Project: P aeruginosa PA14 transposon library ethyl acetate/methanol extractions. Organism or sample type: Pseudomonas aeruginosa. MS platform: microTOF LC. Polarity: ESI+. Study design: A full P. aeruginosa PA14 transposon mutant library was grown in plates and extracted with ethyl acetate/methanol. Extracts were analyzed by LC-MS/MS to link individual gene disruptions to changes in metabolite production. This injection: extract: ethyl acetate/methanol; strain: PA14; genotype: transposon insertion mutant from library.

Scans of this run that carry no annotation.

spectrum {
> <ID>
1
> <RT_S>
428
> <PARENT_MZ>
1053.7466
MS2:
387.3126: 34
388.3796: 29
391.2817: 604
392.2809: 113
393.2933: 83
537.3909: 1000
538.3994: 401
539.4016: 94
540.3981: 41
546.4335: 23
609.4034: 20
670.2338: 22
685.4318: 837
686.4365: 377
687.4508: 66
797.4036: 22
}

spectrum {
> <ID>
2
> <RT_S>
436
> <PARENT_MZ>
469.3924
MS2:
111.0428: 363
151.1511: 363
172.1142: 670
174.1079: 297
204.0962: 275
221.1762: 308
311.2968: 516
328.3181: 308
329.3353: 352
368.3467: 1000
414.3876: 253
}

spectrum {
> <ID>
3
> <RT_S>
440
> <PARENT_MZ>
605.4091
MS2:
95.0476: 58
133.0673: 48
163.0775: 51
179.0693: 66
189.0553: 71
197.0799: 153
207.0646: 169
225.0797: 614
226.0854: 70
227.0928: 48
321.1306: 74
377.1860: 51
382.1610: 74
433.2570: 121
490.3158: 69
493.2786: 165
494.2822: 95
537.3903: 61
545.3748: 191
546.4049: 63
603.4402: 52
605.4042: 1000
}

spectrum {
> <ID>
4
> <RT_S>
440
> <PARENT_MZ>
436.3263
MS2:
147.0806: 180
177.1661: 142
205.1633: 115
301.1629: 104
351.2263: 120
364.2153: 191
365.2198: 104
378.1840: 158
380.2605: 1000
381.2664: 202
395.1411: 180
395.3150: 98
406.2772: 109
415.2450: 126
420.2993: 683
421.2855: 142
422.3016: 137
}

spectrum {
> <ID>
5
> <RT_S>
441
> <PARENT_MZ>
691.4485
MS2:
131.0835: 89
159.0782: 86
191.0975: 82
205.0869: 150
215.0712: 115
218.1441: 122
233.0845: 124
251.0895: 1000
269.1058: 571
280.1562: 97
288.1908: 80
325.1733: 115
459.2533: 111
516.3311: 146
580.2411: 84
628.4540: 124
632.4139: 150
686.4355: 91
687.4374: 111
688.4628: 429
689.4739: 175
691.4398: 894
}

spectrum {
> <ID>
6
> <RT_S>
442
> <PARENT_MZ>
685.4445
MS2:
147.0028: 341
192.9428: 318
216.0959: 341
242.1252: 307
244.1228: 387
244.8903: 398
264.1570: 364
288.1967: 500
307.1758: 284
347.1040: 330
390.1508: 352
404.1997: 295
407.2473: 284
440.2485: 398
516.3167: 682
519.3573: 1000
520.3763: 295
541.4803: 330
576.3336: 693
628.4485: 307
657.4700: 318
683.6594: 307
}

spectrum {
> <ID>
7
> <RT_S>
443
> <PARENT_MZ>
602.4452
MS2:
161.0587: 90
165.0608: 44
179.0685: 46
189.0551: 122
204.1504: 46
207.0660: 168
225.0757: 1000
243.0818: 66
281.1292: 51
325.0801: 47
352.6959: 84
376.1526: 41
433.2522: 98
488.2824: 108
490.3034: 153
491.3168: 78
493.2752: 180
545.3738: 206
546.3711: 51
549.0562: 44
600.4215: 112
602.4376: 715
}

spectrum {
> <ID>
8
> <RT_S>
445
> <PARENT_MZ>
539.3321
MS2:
81.0795: 99
109.1031: 80
260.1626: 61
265.9726: 80
272.2041: 67
283.1221: 80
286.1762: 73
340.3206: 89
368.3429: 89
369.1997: 86
417.3236: 83
441.2125: 192
442.2427: 83
497.2773: 1000
498.2794: 307
499.2979: 54
501.4450: 83
515.2843: 144
536.4538: 77
537.4026: 265
539.3342: 153
}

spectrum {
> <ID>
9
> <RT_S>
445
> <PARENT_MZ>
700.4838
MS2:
183.0711: 170
187.0735: 176
188.0774: 216
213.1541: 188
220.1339: 170
228.1398: 290
246.1506: 381
256.1335: 250
274.1471: 170
286.1731: 176
288.1939: 182
292.1593: 165
320.1438: 1000
321.1497: 313
398.1985: 188
416.1969: 279
512.2503: 227
528.3282: 261
544.2269: 170
588.3591: 216
640.4493: 358
641.4476: 296
}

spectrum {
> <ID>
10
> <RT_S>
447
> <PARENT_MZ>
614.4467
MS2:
122.0992: 105
210.1788: 150
240.9673: 160
334.1193: 110
336.2314: 140
390.1927: 170
391.1984: 135
392.2076: 170
437.2600: 115
481.3290: 155
502.3057: 1000
503.3288: 130
504.3214: 130
559.3661: 105
573.2971: 175
611.4191: 110
}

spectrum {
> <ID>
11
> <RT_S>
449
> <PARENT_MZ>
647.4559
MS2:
122.1000: 95
172.1137: 102
403.2951: 92
423.1963: 71
535.3319: 54
537.3121: 75
645.3746: 143
645.4976: 214
647.4512: 1000
}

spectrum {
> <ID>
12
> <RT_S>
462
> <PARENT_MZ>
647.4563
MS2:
183.0599: 20
229.0648: 32
250.1358: 34
258.1427: 32
259.1575: 27
276.1636: 36
286.1450: 39
305.1361: 26
349.1249: 28
350.1587: 30
367.1350: 26
378.2215: 23
405.1502: 35
435.3158: 20
471.0775: 35
490.3200: 25
535.3210: 111
536.3276: 54
568.5552: 26
587.4081: 34
607.4689: 24
647.4486: 1000
}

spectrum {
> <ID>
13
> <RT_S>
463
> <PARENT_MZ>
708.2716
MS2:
279.1175: 37
299.0267: 50
301.0242: 31
317.0409: 74
333.0620: 51
383.0817: 63
384.0863: 37
399.1015: 59
415.1052: 52
417.1053: 38
433.1169: 61
435.1121: 32
611.1604: 34
651.2089: 106
652.2061: 33
653.2059: 85
667.2352: 1000
668.2369: 391
669.2273: 494
670.2369: 100
671.2084: 55
685.2400: 38
}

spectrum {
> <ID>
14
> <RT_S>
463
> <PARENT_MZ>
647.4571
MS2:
121.0657: 51
188.1132: 54
195.0611: 45
211.0663: 43
213.0749: 103
260.1534: 41
286.1663: 41
310.2452: 51
318.1767: 64
322.1799: 65
490.3475: 43
491.3360: 43
532.3984: 54
535.3282: 81
536.3212: 91
537.3406: 72
546.4023: 46
589.4276: 41
591.3635: 73
644.5427: 43
645.5078: 41
647.4496: 1000
}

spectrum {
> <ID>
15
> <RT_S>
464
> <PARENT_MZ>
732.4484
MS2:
158.9686: 62
159.0666: 112
175.0597: 68
191.1440: 105
258.1492: 87
260.1740: 83
288.1928: 66
293.1680: 99
338.1176: 114
426.1815: 112
427.1748: 64
459.2551: 97
470.2137: 229
477.3193: 105
508.2733: 62
526.2654: 1000
527.2719: 190
574.2573: 99
618.3879: 64
676.3782: 213
677.3666: 78
730.5137: 126
}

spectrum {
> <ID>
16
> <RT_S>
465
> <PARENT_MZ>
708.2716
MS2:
119.0823: 96
173.1256: 74
223.0590: 109
226.9488: 116
250.1357: 79
253.0981: 94
260.1743: 114
299.0209: 116
303.1573: 72
317.0441: 237
319.0189: 72
333.0757: 106
383.0798: 215
433.1228: 252
651.1965: 111
653.2098: 212
667.2376: 1000
668.2430: 588
668.7486: 74
669.2358: 654
670.2343: 158
685.2460: 128
}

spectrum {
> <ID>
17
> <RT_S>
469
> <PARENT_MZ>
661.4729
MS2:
123.0448: 96
151.0658: 96
161.0667: 84
179.0665: 268
180.0712: 90
189.0534: 130
207.0743: 117
225.0757: 1000
226.0761: 130
252.9768: 102
325.0817: 105
326.8078: 93
377.1931: 181
378.1987: 223
489.3137: 292
496.3088: 87
549.3412: 298
550.3523: 169
601.4412: 425
602.4451: 166
658.5049: 289
659.4866: 126
}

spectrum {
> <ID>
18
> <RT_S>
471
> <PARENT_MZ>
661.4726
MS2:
133.0659: 40
161.0605: 118
163.0723: 46
179.0732: 66
180.0713: 73
207.0644: 135
225.0774: 653
226.0785: 131
243.0842: 33
261.1832: 34
377.1926: 101
437.2149: 41
489.3119: 116
490.3265: 79
546.3697: 119
549.3473: 202
550.3475: 54
601.4407: 288
602.4446: 57
658.4994: 103
659.4977: 109
661.4649: 1000
}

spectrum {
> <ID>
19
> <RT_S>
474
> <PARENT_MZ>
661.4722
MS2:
105.0739: 46
161.0627: 112
163.0941: 44
179.0674: 147
197.0828: 44
207.1076: 54
224.1540: 48
225.0761: 642
226.0803: 106
243.0895: 96
355.2282: 50
489.3173: 185
547.3853: 102
549.3564: 80
550.3411: 44
601.4531: 106
603.2982: 52
623.5253: 46
657.4901: 54
658.5082: 141
659.5046: 62
661.4706: 1000
}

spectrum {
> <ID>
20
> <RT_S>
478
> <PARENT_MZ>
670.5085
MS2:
255.2127: 100
262.1840: 53
303.1918: 86
334.1240: 155
335.1345: 91
351.1202: 55
397.2107: 69
428.2282: 53
446.2519: 211
447.2596: 61
485.3520: 80
558.3831: 199
668.2161: 36
670.5004: 1000
}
